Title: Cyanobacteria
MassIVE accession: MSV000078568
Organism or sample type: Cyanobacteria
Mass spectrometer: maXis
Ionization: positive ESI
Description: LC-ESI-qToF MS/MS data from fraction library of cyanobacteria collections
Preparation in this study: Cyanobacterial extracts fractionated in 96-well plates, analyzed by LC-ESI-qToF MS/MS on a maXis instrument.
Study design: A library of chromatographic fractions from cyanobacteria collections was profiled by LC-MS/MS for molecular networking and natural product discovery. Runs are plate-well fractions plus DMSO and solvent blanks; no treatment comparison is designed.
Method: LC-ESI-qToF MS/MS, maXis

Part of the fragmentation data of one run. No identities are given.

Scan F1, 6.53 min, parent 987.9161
No.	m/z	rel. int.
1	504.285	100
2	505.287	34
3	506.282	39
4	507.283	9

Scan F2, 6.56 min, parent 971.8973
No.	m/z	rel. int.
1	154.012	3
2	243.938	3
3	245.087	3
4	266.218	2
5	288.926	2
6	350.832	2
7	409.256	2
8	451.279	2
9	460.375	3
10	476.221	3
11	484.284	2
12	485.296	2
13	490.267	44
14	491.271	16
15	492.101	3
16	492.266	17
17	493.268	9
18	494.229	5
19	495.229	4
20	503.060	3
21	504.284	100
22	505.285	39
23	505.558	3
24	506.279	39
25	506.370	3
26	507.285	10
27	508.287	3
28	741.429	3

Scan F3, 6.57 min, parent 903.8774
No.	m/z	rel. int.
1	51.966	4
2	219.178	3
3	251.089	3
4	357.279	3
5	397.868	3
6	413.292	4
7	417.278	3
8	418.877	3
9	419.275	100
10	420.280	41
11	421.281	10
12	422.922	3
13	436.248	3
14	490.250	3
15	504.281	15
16	505.221	4
17	505.239	3
18	505.281	10
19	506.281	20
20	507.239	4
21	507.286	6
22	508.279	3
23	606.285	6
24	630.870	3
25	716.453	4
26	859.818	3
27	886.542	3
28	900.735	3

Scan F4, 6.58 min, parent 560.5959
No.	m/z	rel. int.
1	163.113	24
2	190.170	28
3	199.041	28
4	269.126	23
5	279.183	24
6	288.926	38
7	296.099	25
8	350.231	57
9	357.391	23
10	369.821	34
11	418.688	25
12	443.165	27
13	447.178	25
14	476.302	24
15	490.271	100
16	491.267	44
17	492.271	57
18	494.223	33
19	500.211	23
20	502.259	32
21	503.268	42
22	504.277	34
23	507.254	27
24	513.251	24
25	514.486	27
26	520.229	32
27	530.304	29
28	558.348	39

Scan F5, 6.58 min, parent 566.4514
No.	m/z	rel. int.
1	167.133	6
2	181.016	7
3	183.105	5
4	255.108	7
5	308.182	18
6	320.090	6
7	326.197	14
8	327.195	6
9	344.207	14
10	345.936	5
11	357.233	5
12	363.191	6
13	385.181	6
14	414.246	6
15	429.168	6
16	502.202	7
17	504.276	8
18	510.207	6
19	522.216	11
20	525.097	6
21	533.626	5
22	538.228	5
23	540.729	6
24	562.323	8
25	563.049	6
26	563.326	59
27	564.317	100
28	564.935	7

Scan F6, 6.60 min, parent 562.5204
No.	m/z	rel. int.
1	162.129	2
2	179.024	2
3	274.214	2
4	308.194	2
5	326.194	2
6	327.692	2
7	348.189	2
8	351.097	3
9	390.986	2
10	458.168	2
11	490.070	2
12	491.261	3
13	492.260	3
14	492.288	2
15	502.267	3
16	504.283	4
17	518.211	2
18	520.244	4
19	521.261	2
20	542.395	2
21	543.740	2
22	547.123	2
23	547.351	2
24	548.235	2
25	559.261	3
26	560.301	6
27	560.402	100

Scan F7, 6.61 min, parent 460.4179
No.	m/z	rel. int.
1	100.055	51
2	121.065	68
3	136.056	54
4	147.041	50
5	156.075	55
6	171.040	54
7	191.073	81
8	211.064	49
9	213.950	55
10	226.961	51
11	269.709	62
12	279.964	54
13	289.226	47
14	294.171	59
15	307.122	56
16	317.024	72
17	408.180	51
18	408.245	59
19	410.838	50
20	418.260	51
21	420.273	77
22	426.016	51
23	426.254	76
24	428.220	100
25	430.215	54
26	441.327	50
27	457.329	53
28	458.767	92

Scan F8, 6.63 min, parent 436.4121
No.	m/z	rel. int.
1	127.076	10
2	147.046	16
3	147.080	11
4	164.065	18
5	164.104	9
6	184.052	10
7	185.038	10
8	189.167	10
9	200.043	11
10	200.077	11
11	208.178	9
12	224.195	9
13	228.048	9
14	265.076	10
15	308.103	9
16	354.295	10
17	370.277	10
18	371.159	10
19	391.967	10
20	402.261	11
21	406.214	100
22	406.248	65
23	407.248	25
24	408.225	49
25	419.238	11
26	430.315	10
27	433.287	19
28	434.292	41

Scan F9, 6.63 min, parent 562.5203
No.	m/z	rel. int.
1	116.084	3
2	149.105	3
3	156.135	3
4	213.064	3
5	236.193	3
6	270.029	3
7	288.952	4
8	325.298	3
9	327.145	4
10	329.196	3
11	350.230	7
12	423.331	3
13	442.215	3
14	465.683	4
15	491.278	4
16	492.268	5
17	493.268	10
18	495.230	3
19	502.281	6
20	504.265	4
21	504.667	4
22	514.324	4
23	527.371	3
24	530.295	5
25	545.771	3
26	549.375	3
27	559.335	4
28	560.402	100

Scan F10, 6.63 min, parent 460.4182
No.	m/z	rel. int.
1	109.102	81
2	144.081	80
3	188.066	85
4	192.016	63
5	197.106	76
6	269.020	93
7	298.271	63
8	302.212	64
9	303.167	78
10	315.189	73
11	321.077	64
12	336.059	78
13	337.162	73
14	369.653	66
15	419.181	92
16	424.273	68
17	424.745	81
18	425.003	76
19	425.234	68
20	426.263	88
21	428.225	75
22	431.906	68
23	431.964	76
24	438.265	81
25	440.146	80
26	451.206	64
27	458.212	68
28	458.784	100

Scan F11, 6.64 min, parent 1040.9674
No.	m/z	rel. int.
1	231.096	33
2	272.130	34
3	300.229	32
4	301.168	33
5	324.115	31
6	430.910	33
7	488.219	69
8	490.263	63
9	492.268	59
10	504.282	100
11	505.283	35
12	506.283	39
13	512.227	35
14	531.097	49
15	548.298	36
16	578.275	45
17	578.849	33
18	637.906	39
19	643.749	33
20	668.340	32
21	706.183	32
22	709.401	35
23	710.366	32
24	903.476	32
25	969.573	36
26	1038.224	35
27	1038.429	42
28	1039.301	49

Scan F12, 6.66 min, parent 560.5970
No.	m/z	rel. int.
1	149.129	10
2	159.093	10
3	167.100	12
4	173.129	13
5	216.072	11
6	220.128	11
7	243.116	10
8	257.763	10
9	283.074	10
10	287.079	10
11	292.900	12
12	348.243	10
13	350.237	10
14	424.905	15
15	462.739	11
16	490.267	100
17	491.267	34
18	492.272	36
19	493.265	11
20	494.232	15
21	502.272	11
22	504.264	12
23	507.255	10
24	519.922	10
25	520.232	11
26	528.789	10
27	529.306	10
28	531.249	12

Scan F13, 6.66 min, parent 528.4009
No.	m/z	rel. int.
1	95.089	9
2	145.005	8
3	147.025	19
4	179.016	31
5	188.126	11
6	191.016	7
7	194.024	13
8	196.126	7
9	212.979	11
10	213.982	15
11	215.056	7
12	238.024	9
13	240.971	19
14	290.019	11
15	386.083	14
16	431.117	8
17	436.173	9
18	438.169	10
19	452.271	12
20	486.208	8
21	496.190	100
22	496.268	9
23	497.193	51
24	497.269	8
25	498.189	31
26	499.198	15
27	526.305	9
28	526.778	7

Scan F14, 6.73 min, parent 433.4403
No.	m/z	rel. int.
1	78.020	30
2	134.059	33
3	143.994	32
4	149.125	28
5	172.112	26
6	181.002	26
7	189.017	27
8	208.041	25
9	211.143	28
10	226.946	26
11	235.134	34
12	247.132	26
13	272.203	27
14	293.129	44
15	294.140	32
16	300.906	26
17	311.087	26
18	324.212	27
19	400.170	29
20	400.285	34
21	401.173	23
22	411.768	25
23	415.277	32
24	424.229	27
25	430.428	27
26	431.276	100
27	431.368	27

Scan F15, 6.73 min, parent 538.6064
No.	m/z	rel. int.
1	123.113	9
2	149.090	8
3	166.155	9
4	171.116	8
5	213.063	8
6	214.091	9
7	222.217	9
8	228.893	9
9	229.189	31
10	230.190	13
11	233.189	8
12	242.930	9
13	250.216	25
14	251.226	17
15	328.898	9
16	388.929	9
17	423.321	100
18	424.326	30
19	451.977	10
20	476.289	8
21	476.916	9
22	478.289	11
23	489.483	17
24	498.483	8
25	506.393	11
26	507.265	9
27	522.277	8
28	536.331	12

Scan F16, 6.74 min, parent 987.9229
No.	m/z	rel. int.
1	504.285	100
2	505.288	29
3	506.281	43
4	507.285	10

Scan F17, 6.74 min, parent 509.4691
No.	m/z	rel. int.
1	468.305	3
2	506.281	100
3	507.285	58

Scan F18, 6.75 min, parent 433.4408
No.	m/z	rel. int.
1	95.048	61
2	115.071	44
3	115.960	41
4	127.034	50
5	135.116	40
6	144.037	47
7	167.103	41
8	170.981	55
9	171.062	49
10	177.060	61
11	184.054	63
12	202.077	53
13	244.020	38
14	255.224	41
15	281.026	53
16	293.134	100
17	294.142	98
18	301.176	40
19	305.950	43
20	333.171	47
21	334.175	38
22	366.288	38
23	373.029	38
24	395.237	50
25	410.950	54
26	412.375	43
27	431.258	45
28	433.434	45

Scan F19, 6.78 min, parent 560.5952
No.	m/z	rel. int.
1	148.077	39
2	194.110	39
3	206.122	49
4	212.076	40
5	230.036	39
6	274.150	42
7	278.154	48
8	320.882	41
9	327.201	45
10	342.121	46
11	345.168	42
12	360.980	40
13	366.963	54
14	373.183	41
15	390.835	38
16	395.182	39
17	397.167	50
18	400.967	52
19	407.375	50
20	467.340	41
21	491.269	41
22	504.286	100
23	511.271	50
24	546.219	40
25	556.222	40
26	557.311	55
27	557.355	39
28	558.467	40

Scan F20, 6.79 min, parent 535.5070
No.	m/z	rel. int.
1	153.053	49
2	154.056	72
3	160.074	52
4	175.035	52
5	208.093	45
6	229.187	100
7	229.216	56
8	232.090	48
9	250.220	54
10	251.212	59
11	271.146	52
12	279.238	47
13	287.093	48
14	287.197	46
15	294.176	47
16	301.138	48
17	310.236	72
18	387.154	44
19	391.288	45
20	399.919	51
21	417.657	44
22	423.322	77
23	437.184	45
24	463.237	55
25	478.735	53
26	479.297	44
27	500.331	81
28	532.239	48

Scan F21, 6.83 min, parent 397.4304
No.	m/z	rel. int.
1	70.071	6
2	121.064	19
3	133.086	9
4	135.079	6
5	140.142	6
6	162.064	6
7	165.090	18
8	166.093	7
9	177.110	6
10	195.123	6
11	210.127	7
12	224.108	6
13	227.126	6
14	242.118	7
15	247.201	9
16	260.824	6
17	270.129	6
18	271.155	100
19	272.156	19
20	273.946	6
21	274.282	6
22	286.180	6
23	324.381	7
24	329.115	6
25	335.256	7
26	353.271	9
27	366.231	7
28	394.664	6

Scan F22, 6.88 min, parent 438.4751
No.	m/z	rel. int.
1	147.039	16
2	178.906	18
3	200.023	16
4	209.099	27
5	210.061	16
6	218.103	32
7	219.890	16
8	251.175	18
9	289.143	15
10	296.676	17
11	302.296	15
12	326.153	36
13	355.703	16
14	361.071	17
15	371.157	27
16	384.117	15
17	396.109	54
18	398.922	30
19	406.211	51
20	406.256	24
21	407.217	18
22	407.902	17
23	408.227	100
24	409.224	28
25	421.027	15
26	435.294	69
27	436.301	53
28	436.811	15

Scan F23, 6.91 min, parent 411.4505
No.	m/z	rel. int.
1	97.112	9
2	121.062	21
3	122.069	10
4	133.084	10
5	138.091	6
6	156.141	8
7	163.112	8
8	165.090	13
9	171.987	8
10	177.110	7
11	191.042	8
12	209.115	13
13	214.914	7
14	227.131	8
15	253.147	9
16	254.983	8
17	261.217	18
18	271.098	6
19	271.153	100
20	272.157	26
21	289.100	7
22	290.210	13
23	305.248	7
24	305.278	9
25	333.182	7
26	372.158	6
27	397.300	7
28	409.769	7

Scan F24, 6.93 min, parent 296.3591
No.	m/z	rel. int.
1	91.052	9
2	95.083	10
3	97.063	11
4	109.103	9
5	111.087	9
6	115.109	9
7	125.059	10
8	139.075	9
9	142.086	100
10	143.084	16
11	152.055	9
12	161.130	15
13	170.126	10
14	171.015	9
15	186.843	11
16	187.145	8
17	191.179	9
18	194.193	9
19	213.007	9
20	219.194	8
21	223.172	14
22	224.165	8
23	244.166	11
24	257.978	12
25	270.152	13
26	275.196	9
27	280.166	10
28	294.207	12

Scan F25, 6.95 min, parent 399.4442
No.	m/z	rel. int.
1	123.144	25
2	140.930	27
3	147.081	31
4	162.168	26
5	165.090	43
6	166.091	41
7	192.947	25
8	219.104	25
9	220.096	31
10	226.953	26
11	262.921	27
12	271.154	100
13	272.154	43
14	281.967	27
15	286.319	49
16	288.132	26
17	319.239	28
18	319.717	34
19	332.081	25
20	338.194	35
21	345.168	26
22	347.319	25
23	351.231	28
24	358.138	26
25	379.200	29
26	385.968	27
27	397.115	30
28	397.295	40

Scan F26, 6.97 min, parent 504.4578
No.	m/z	rel. int.
1	148.113	24
2	163.072	23
3	197.040	31
4	314.025	26
5	321.953	26
6	341.992	27
7	342.290	23
8	379.162	28
9	382.392	26
10	400.174	24
11	400.879	23
12	418.234	28
13	423.152	23
14	433.268	23
15	433.295	28
16	436.090	25
17	437.327	32
18	440.312	37
19	449.945	23
20	463.686	26
21	468.308	100
22	469.313	23
23	471.719	23
24	474.244	23
25	475.237	30
26	491.749	25
27	502.075	22
28	502.230	33

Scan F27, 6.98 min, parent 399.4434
No.	m/z	rel. int.
1	74.030	32
2	119.082	35
3	122.066	37
4	141.067	40
5	163.142	32
6	165.085	78
7	166.096	45
8	170.012	47
9	219.232	42
10	226.171	44
11	240.878	37
12	243.132	37
13	245.072	42
14	247.202	44
15	249.220	37
16	252.890	43
17	271.155	100
18	271.189	31
19	277.269	31
20	283.255	37
21	287.298	44
22	298.110	37
23	321.210	39
24	334.050	32
25	339.179	45
26	341.205	36
27	368.111	33
28	397.289	47

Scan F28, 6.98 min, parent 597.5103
No.	m/z	rel. int.
1	103.037	85
2	116.055	81
3	149.103	79
4	157.102	100
5	158.960	74
6	185.060	76
7	187.073	85
8	216.187	84
9	226.948	92
10	242.164	79
11	256.917	94
12	262.034	79
13	274.090	95
14	307.019	89
15	328.152	90
16	349.180	79
17	413.256	87
18	420.182	81
19	429.129	76
20	452.985	89
21	457.154	100
22	474.716	77
23	504.169	87
24	528.790	77
25	566.281	82
26	568.808	82
27	578.804	90
28	594.367	100

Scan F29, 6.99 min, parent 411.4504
No.	m/z	rel. int.
1	97.927	13
2	121.064	28
3	133.081	9
4	141.088	9
5	160.023	13
6	165.088	25
7	176.140	12
8	184.101	10
9	209.115	27
10	221.204	11
11	253.133	7
12	271.153	100
13	272.152	18
14	294.118	9
15	304.025	8
16	304.927	11
17	305.243	14
18	323.304	10
19	331.085	9
20	335.149	10
21	346.174	13
22	351.000	13
23	369.131	9
24	371.155	6
25	391.902	8
26	396.294	8
27	409.233	6
28	409.293	8

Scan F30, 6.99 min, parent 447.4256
No.	m/z	rel. int.
1	70.913	45
2	143.874	36
3	154.063	41
4	169.045	37
5	171.124	32
6	182.987	33
7	184.076	41
8	212.099	34
9	215.050	32
10	242.103	37
11	242.164	41
12	280.186	41
13	281.256	36
14	302.857	32
15	315.197	33
16	319.661	35
17	327.157	35
18	336.988	33
19	343.075	34
20	349.196	49
21	369.242	36
22	387.261	45
23	391.107	42
24	409.390	45
25	413.305	35
26	419.169	40
27	428.243	41
28	445.290	100

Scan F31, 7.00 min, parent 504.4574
No.	m/z	rel. int.
1	131.046	26
2	162.123	27
3	177.060	26
4	208.127	26
5	255.126	26
6	318.048	27
7	324.701	28
8	377.714	27
9	381.657	26
10	382.205	29
11	385.906	25
12	391.108	47
13	399.176	25
14	415.176	46
15	423.656	32
16	433.288	81
17	433.896	31
18	450.315	28
19	452.263	42
20	455.730	28
21	463.687	27
22	468.304	100
23	469.308	33
24	476.722	26
25	481.242	26
26	501.768	31
27	502.222	61
28	502.490	32

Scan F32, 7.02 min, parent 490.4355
No.	m/z	rel. int.
1	109.101	37
2	142.957	38
3	153.051	64
4	183.063	41
5	195.137	39
6	200.953	48
7	215.139	40
8	226.957	65
9	264.210	44
10	280.030	39
11	288.919	100
12	332.685	48
13	340.178	37
14	341.280	42
15	358.212	43
16	361.200	38
17	380.729	41
18	387.198	44
19	413.100	46
20	438.176	40
21	442.187	59
22	447.182	37
23	459.827	56
24	476.745	46
25	487.357	48
26	487.743	38
27	488.251	66
28	488.308	64

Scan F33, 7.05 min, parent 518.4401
No.	m/z	rel. int.
1	131.047	58
2	176.054	84
3	201.781	77
4	215.076	66
5	222.112	61
6	239.140	58
7	244.096	100
8	263.121	61
9	283.166	62
10	298.920	60
11	322.274	74
12	322.397	58
13	324.885	65
14	383.199	60
15	409.158	61
16	425.117	69
17	433.321	64
18	437.927	65
19	448.298	66
20	473.038	70
21	481.222	71
22	486.685	73
23	486.966	65
24	487.252	60
25	501.823	70
26	503.796	62
27	513.183	62
28	516.712	64

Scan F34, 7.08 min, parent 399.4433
No.	m/z	rel. int.
1	163.039	51
2	177.106	100
3	181.125	59
4	188.141	63
5	191.150	46
6	209.122	57
7	214.917	46
8	271.152	34
9	276.112	50
10	286.306	55
11	287.326	55
12	289.100	51
13	305.221	64
14	315.177	61
15	319.871	36
16	347.321	51
17	364.361	46
18	365.989	58
19	379.236	53
20	392.699	67
21	397.743	71

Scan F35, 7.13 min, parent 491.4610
No.	m/z	rel. int.
1	140.044	53
2	148.034	40
3	149.096	56
4	172.113	50
5	179.088	41
6	202.086	42
7	230.094	50
8	256.078	41
9	257.095	44
10	258.782	38
11	261.095	46
12	292.027	48
13	313.181	45
14	336.923	40
15	338.946	44
16	347.109	46
17	383.164	44
18	386.854	50
19	416.261	51
20	432.241	45
21	444.193	46
22	450.302	38
23	462.117	38
24	464.264	40
25	471.126	57
26	488.287	100
27	489.305	87
28	489.776	50

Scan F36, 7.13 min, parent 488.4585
No.	m/z	rel. int.
1	95.087	55
2	131.051	62
3	146.062	100
4	152.073	70
5	160.069	63
6	209.137	69
7	215.060	72
8	228.067	82
9	233.996	65
10	237.178	56
11	254.107	62
12	270.127	73
13	270.984	58
14	274.173	97
15	294.085	56
16	330.121	79
17	358.004	62
18	376.309	61
19	380.175	62
20	419.175	65
21	420.229	76
22	423.232	58
23	424.191	73
24	433.222	73
25	437.228	56
26	439.469	76
27	482.288	58
28	486.777	79

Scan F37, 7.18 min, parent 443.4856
No.	m/z	rel. int.
1	127.034	70
2	133.102	77
3	140.055	68
4	147.117	73
5	151.812	98
6	163.061	75
7	212.142	70
8	224.201	100
9	229.099	73
10	239.167	66
11	254.100	88
12	259.111	75
13	260.153	100
14	306.936	91
15	354.863	70
16	356.157	77
17	373.256	80
18	375.197	77
19	376.319	68
20	376.369	95
21	393.219	82
22	401.162	80
23	407.255	77
24	410.223	93
25	412.222	66
26	415.161	80
27	429.711	82
28	441.226	82

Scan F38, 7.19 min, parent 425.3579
No.	m/z	rel. int.
1	105.069	55
2	135.079	43
3	149.942	42
4	165.087	44
5	173.131	40
6	184.052	55
7	186.045	55
8	195.115	39
9	208.073	36
10	220.938	44
11	235.095	42
12	252.112	46
13	256.074	43
14	261.217	46
15	271.146	100
16	288.915	70
17	315.176	39
18	325.655	42
19	325.698	39
20	326.212	39
21	337.737	37
22	350.200	39
23	358.263	47
24	365.187	48
25	369.151	45
26	392.217	39
27	407.340	38
28	408.304	38

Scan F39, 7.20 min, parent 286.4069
No.	m/z	rel. int.
1	109.105	91
2	127.115	56
3	129.090	63
4	137.069	51
5	145.099	62
6	176.979	60
7	194.876	56
8	199.003	69
9	204.927	65
10	205.104	59
11	213.161	65
12	217.097	65
13	218.161	81
14	219.132	69
15	219.176	63
16	222.159	63
17	240.922	60
18	244.935	63
19	252.760	65
20	261.136	84
21	268.135	65
22	277.139	93
23	278.138	65
24	282.175	96
25	283.742	57
26	284.331	100

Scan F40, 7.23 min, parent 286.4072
No.	m/z	rel. int.
1	74.060	18
2	101.962	18
3	111.112	17
4	125.129	20
5	133.064	24
6	136.057	25
7	145.068	19
8	148.046	17
9	149.084	22
10	166.043	20
11	179.068	18
12	195.240	26
13	201.021	19
14	204.006	19
15	207.130	18
16	210.200	25
17	217.078	20
18	218.055	18
19	220.928	23
20	237.120	17
21	239.242	18
22	241.002	22
23	242.159	17
24	267.191	21
25	268.135	19
26	276.029	17
27	277.134	19
28	284.330	100

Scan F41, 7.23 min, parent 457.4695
No.	m/z	rel. int.
1	128.948	80
2	188.081	69
3	239.236	75
4	251.084	89
5	279.222	64
6	284.223	49
7	288.113	73
8	312.892	75
9	313.078	76
10	319.061	69
11	333.102	82
12	359.840	91
13	364.129	100
14	415.015	84
15	426.234	67
16	426.324	93
17	434.199	76
18	455.223	69

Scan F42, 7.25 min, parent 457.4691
No.	m/z	rel. int.
1	107.965	61
2	140.054	72
3	145.016	69
4	171.120	64
5	226.948	57
6	233.153	57
7	235.140	100
8	262.157	61
9	279.162	55
10	281.791	78
11	356.128	90
12	357.225	60
13	359.214	70
14	379.162	61
15	387.143	58
16	397.069	67
17	400.203	55
18	413.266	57
19	420.889	58
20	422.279	60
21	424.243	52
22	426.295	55
23	454.322	69

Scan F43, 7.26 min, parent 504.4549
No.	m/z	rel. int.
1	192.141	18
2	204.080	21
3	220.939	20
4	232.090	18
5	249.164	18
6	251.052	19
7	260.150	17
8	263.037	19
9	324.117	17
10	350.894	18
11	379.089	22
12	397.168	19
13	415.214	19
14	425.216	19
15	426.211	21
16	431.347	19
17	438.206	21
18	448.344	19
19	465.236	24
20	466.301	17
21	481.235	17
22	484.318	20
23	486.329	26
24	489.314	19
25	501.305	20
26	501.352	39
27	502.316	100
28	502.769	20

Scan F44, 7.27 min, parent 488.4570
No.	m/z	rel. int.
1	131.047	14
2	158.968	16
3	206.011	13
4	234.150	14
5	235.104	14
6	260.089	15
7	274.176	100
8	275.180	22
9	288.923	15
10	316.985	18
11	329.751	14
12	337.965	14
13	347.183	15
14	363.878	18
15	365.155	13
16	374.176	13
17	378.221	15
18	383.158	14
19	394.254	16
20	397.834	15
21	433.664	13
22	441.210	19
23	455.735	16
24	468.327	15
25	480.383	13
26	485.291	17
27	486.337	22
28	486.777	15

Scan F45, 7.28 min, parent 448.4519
No.	m/z	rel. int.
1	127.034	53
2	160.117	59
3	161.083	50
4	180.103	55
5	210.018	82
6	217.157	72
7	226.945	54
8	226.969	68
9	229.120	68
10	233.138	78
11	237.168	55
12	242.924	61
13	243.940	57
14	275.199	59
15	293.172	68
16	322.718	58
17	332.249	53
18	333.182	55
19	348.181	61
20	383.140	55
21	409.149	62
22	412.137	55
23	415.225	57
24	428.257	69
25	436.088	62
26	444.249	58
27	445.288	100
28	446.237	51

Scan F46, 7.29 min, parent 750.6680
No.	m/z	rel. int.
1	156.089	45
2	209.093	54
3	269.963	42
4	271.977	44
5	289.181	47
6	312.093	54
7	325.332	56
8	345.165	44
9	365.105	52
10	392.219	41
11	426.264	64
12	428.277	43
13	430.925	45
14	448.146	45
15	460.221	100
16	461.232	86
17	462.238	82
18	475.533	53
19	494.118	41
20	500.143	44
21	510.337	46
22	538.311	44
23	566.809	61
24	575.831	41
25	616.829	41
26	658.764	48
27	707.372	47
28	721.424	58

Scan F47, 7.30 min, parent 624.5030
No.	m/z	rel. int.
1	140.053	100
2	189.127	63
3	199.146	56
4	204.036	72
5	227.952	63
6	254.983	58
7	261.129	56
8	288.923	72
9	294.955	63
10	339.249	72
11	360.685	69
12	372.872	56
13	381.684	58
14	384.266	64
15	397.297	58
16	401.162	72
17	418.878	56
18	486.714	70
19	488.290	69
20	489.299	77
21	538.275	70
22	544.584	56
23	557.288	69
24	593.272	66
25	596.293	59
26	618.058	61
27	620.464	61
28	621.347	63

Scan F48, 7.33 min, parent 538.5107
No.	m/z	rel. int.
1	128.955	20
2	163.124	18
3	200.947	19
4	236.198	19
5	242.149	22
6	280.133	19
7	312.131	30
8	325.124	21
9	332.975	26
10	340.217	20
11	361.173	22
12	383.272	25
13	401.700	20
14	434.291	21
15	482.666	24
16	484.097	19
17	491.807	20
18	492.306	19
19	506.300	100
20	507.297	41
21	507.494	20
22	508.296	53
23	515.803	24
24	535.239	21
25	535.284	46
26	536.199	20
27	536.274	89
28	536.539	20

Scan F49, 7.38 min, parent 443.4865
No.	m/z	rel. int.
1	105.069	66
2	115.049	66
3	117.054	66
4	130.037	75
5	149.059	70
6	167.018	64
7	168.029	90
8	171.076	69
9	173.090	100
10	174.988	84
11	177.126	62
12	186.052	92
13	230.202	77
14	243.116	74
15	253.729	85
16	271.163	70
17	280.956	72
18	293.134	64
19	293.210	87
20	324.212	69
21	382.963	61
22	402.083	62
23	408.221	74
24	409.241	62
25	410.209	79
26	412.241	85
27	413.798	59
28	424.024	62

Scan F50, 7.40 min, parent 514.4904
No.	m/z	rel. int.
1	169.048	20
2	179.094	17
3	222.113	17
4	235.097	17
5	238.103	17
6	243.901	17
7	259.155	16
8	260.088	100
9	263.117	17
10	279.194	16
11	322.080	16
12	328.209	19
13	342.655	16
14	351.183	19
15	403.177	19
16	405.842	20
17	433.816	17
18	437.180	18
19	447.327	16
20	465.676	19
21	471.197	16
22	484.316	17
23	486.274	21
24	489.214	16
25	491.753	18
26	496.370	16
27	509.831	17
28	511.810	16

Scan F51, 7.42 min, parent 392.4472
No.	m/z	rel. int.
1	97.098	21
2	122.106	20
3	153.112	19
4	180.098	22
5	183.116	28
6	184.052	20
7	192.099	18
8	195.119	25
9	206.151	26
10	214.135	18
11	220.163	27
12	221.173	100
13	227.235	19
14	237.168	35
15	238.180	19
16	239.173	30
17	250.175	30
18	251.175	23
19	270.973	20
20	288.920	18
21	290.176	19
22	293.211	77
23	294.210	20
24	332.252	19
25	334.847	18
26	350.191	26
27	374.301	59
28	375.303	25
